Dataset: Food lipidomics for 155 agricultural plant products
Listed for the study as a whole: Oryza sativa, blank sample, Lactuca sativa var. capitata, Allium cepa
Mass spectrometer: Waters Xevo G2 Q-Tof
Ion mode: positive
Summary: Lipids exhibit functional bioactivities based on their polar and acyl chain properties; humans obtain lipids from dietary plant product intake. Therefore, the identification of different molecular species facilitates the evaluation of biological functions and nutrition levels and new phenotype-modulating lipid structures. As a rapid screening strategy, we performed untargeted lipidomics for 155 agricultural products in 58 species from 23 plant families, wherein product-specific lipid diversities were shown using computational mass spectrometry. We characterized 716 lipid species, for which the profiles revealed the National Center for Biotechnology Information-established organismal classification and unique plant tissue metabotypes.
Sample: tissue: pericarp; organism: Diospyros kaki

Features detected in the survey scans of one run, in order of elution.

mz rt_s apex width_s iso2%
837.637 435 4.5e2 3 -
118.086 435 3.2e2 3 -
880.718 436 5.6e2 2 -
392.283 436 4.2e2 3 -
806.665 436 3.7e2 2 -
155.116 436 3.4e2 4 -
787.611 436 4.9e2 2 -
545.495 436 4.4e2 4 -
622.467 436 4.4e2 2 -
338.341 436 3.8e2 5 -
170.123 436 3.4e2 2 -
837.621 436 4.6e2 3 -
823.639 436 4.3e2 2 -
838.686 436 4.2e2 3 -
170.154 436 3.2e2 2 -
883.749 437 6.3e2 4 -
549.406 437 3.8e2 8 -
562.522 437 3.2e2 3 -
535.432 437 6.1e2 4 -
984.286 437 5.2e2 4 -
881.720 437 4.3e2 3 -
752.669 437 4.2e2 5 -
169.131 438 8.3e2 4 -
803.625 438 6.7e2 1 -
838.657 438 4.7e2 3 -
821.652 438 3.7e2 2 -
868.746 438 3.5e2 1 -
805.625 438 6.4e2 5 -
464.510 438 5.2e2 1 -
649.370 438 8.0e2 5 -
188.961 438 8.0e2 4 -
984.245 438 4.2e2 2 -
983.283 439 7.9e2 4 -
649.380 439 7.8e2 5 -
171.138 439 3.2e2 3 -
111.094 439 4.2e2 5 -
763.647 439 3.4e2 3 -
907.753 440 1.1e3 4 -
788.648 440 8.2e2 4 -
647.376 440 5.9e2 5 -
982.798 440 3.9e2 3 -
549.407 440 3.6e2 5 -
466.502 441 8.5e2 4 -
301.217 441 5.5e2 3 -
895.762 441 4.0e2 2 -
729.681 441 3.3e2 2 -
909.757 441 6.8e2 4 -
507.553 441 6.5e2 3 -
616.566 441 4.8e2 2 -
151.124 441 3.2e2 4 -
936.751 441 3.2e2 3 -
464.519 441 1.0e3 4 -
466.490 441 7.6e2 3 -
199.169 441 3.9e2 5 -
724.700 441 3.4e2 3 -
188.959 442 6.5e2 4 -
781.637 442 4.5e2 2 -
797.636 442 6.0e2 2 -
804.660 442 4.7e2 6 -
279.155 442 3.9e2 2 -
822.635 442 3.8e2 2 -
795.617 443 1.1e3 2 -
921.294 443 3.4e2 1 -
803.631 443 6.0e2 6 -
151.119 443 5.4e2 1 -
715.671 443 5.0e2 4 -
616.570 443 5.7e2 3 -
689.671 443 5.0e2 2 -
838.674 443 3.8e2 2 -
781.618 443 3.5e2 2 -
466.511 443 7.2e2 2 -
764.622 443 5.0e2 4 -
650.387 444 5.2e2 9 -
790.673 444 3.5e2 2 -
778.699 444 3.3e2 2 -
714.669 444 9.9e2 4 -
806.643 444 5.0e2 4 -
279.163 444 3.6e2 2 -
920.321 444 7.6e2 2 -
171.150 444 6.7e2 10 -
128.107 444 5.5e2 3 -
821.656 444 3.8e2 1 -
922.305 444 8.4e2 2 -
921.306 444 6.4e2 3 -
427.378 444 3.6e2 7 -
190.959 445 9.4e2 10 -
790.693 445 3.4e2 1 -
465.516 445 7.2e2 2 -
910.691 445 8.7e2 6 -
920.310 445 6.8e2 1 -
923.755 445 3.4e2 2 -
149.027 445 5.9e2 2 -
856.707 445 4.5e2 2 -
933.740 446 8.1e2 1 -
151.125 446 3.6e2 3 -
909.695 446 1.1e3 9 -
740.666 446 5.9e2 3 -
114.094 446 4.7e2 2 -
1008.801 446 4.0e2 3 -
866.699 446 7.3e2 2 -
301.215 446 4.7e2 5 -
427.369 447 5.1e2 3 -
921.766 447 4.7e2 3 -
795.600 447 4.5e2 4 -
789.648 447 5.2e2 6 -
920.294 447 4.7e2 1 -
539.449 447 3.8e2 3 -
805.647 447 8.2e2 5 -
935.776 447 7.9e2 4 -
167.036 447 3.6e2 3 -
920.752 448 4.9e2 4 -
714.488 448 4.8e2 3 -
803.605 448 4.2e2 3 -
155.112 448 3.4e2 3 -
805.631 448 8.7e2 6 -
894.753 448 7.5e2 2 37
535.424 448 6.7e2 6 -
137.106 448 5.6e2 2 -
855.726 448 5.2e2 3 -
1008.839 448 3.2e2 3 -
549.404 449 3.7e2 6 -
183.154 449 3.3e2 5 -
427.378 449 4.8e2 7 -
392.291 449 4.7e2 2 -
129.105 449 3.8e2 8 -
149.025 450 7.6e2 5 -
787.620 450 6.5e2 5 -
704.650 450 7.9e2 1 -
994.868 450 7.0e2 3 -
854.718 450 5.9e2 5 -
883.737 450 5.2e2 2 -
651.396 450 4.6e2 3 -
705.639 450 3.2e2 1 -
857.722 450 3.2e2 1 -
838.692 451 6.0e2 1 -
534.418 451 5.3e2 8 -
171.151 451 5.5e2 4 -
651.406 451 4.7e2 3 -
111.092 451 3.5e2 1 -
884.756 451 7.9e2 5 -
139.125 451 4.6e2 2 -
855.714 451 4.0e2 2 -
780.644 451 8.8e2 1 -
740.676 451 6.6e2 4 -
807.663 451 4.7e2 1 -
535.432 452 5.0e2 2 -
551.433 452 3.8e2 3 -
922.752 452 5.9e2 1 -
916.795 452 4.1e2 1 -
128.111 452 3.4e2 3 -
806.649 452 6.0e2 4 -
994.838 452 5.9e2 6 -
880.737 452 9.9e2 4 -
883.755 452 6.4e2 3 -
882.745 452 3.5e2 2 -
922.790 452 3.5e2 5 -
650.499 453 9.0e2 5 -
921.757 453 5.9e2 3 -
704.627 453 4.1e2 6 -
651.517 453 3.8e2 3 -
551.423 453 5.6e2 5 -
650.512 453 5.4e2 3 -
114.092 453 3.5e2 16 -
549.412 453 3.3e2 4 -
188.958 454 1.0e3 4 -
766.687 454 6.5e2 4 -
825.665 454 4.7e2 3 -
549.395 454 5.1e2 3 -
129.105 454 4.1e2 6 -
149.933 455 8.9e2 9 -
805.641 455 5.6e2 5 -
922.745 455 5.2e2 2 -
149.024 456 9.3e2 3 -
190.962 456 6.7e2 8 -
787.635 456 6.1e2 6 -
125.110 456 4.5e2 8 -
882.731 456 3.7e2 4 -
803.628 457 8.5e2 13 -
151.125 457 5.4e2 4 -
995.864 457 5.1e2 5 -
219.177 457 3.3e2 6 -
762.629 458 7.9e2 8 -
754.677 458 7.0e2 9 -
128.107 458 5.5e2 7 -
754.709 458 3.4e2 10 -
151.120 458 3.3e2 5 -
169.135 458 8.9e2 45 -
444.377 459 6.1e2 9 -
940.778 459 5.3e2 8 -
924.792 459 5.0e2 3 -
183.150 459 4.4e2 8 -
427.379 459 4.0e2 18 -
206.161 459 4.0e2 4 -
696.648 459 3.9e2 7 -
793.714 459 3.8e2 9 -
169.132 460 8.7e2 5 -
581.441 460 5.5e2 8 -
889.661 460 4.3e2 6 -
149.019 460 4.0e2 9 -
938.782 461 1.1e3 10 -
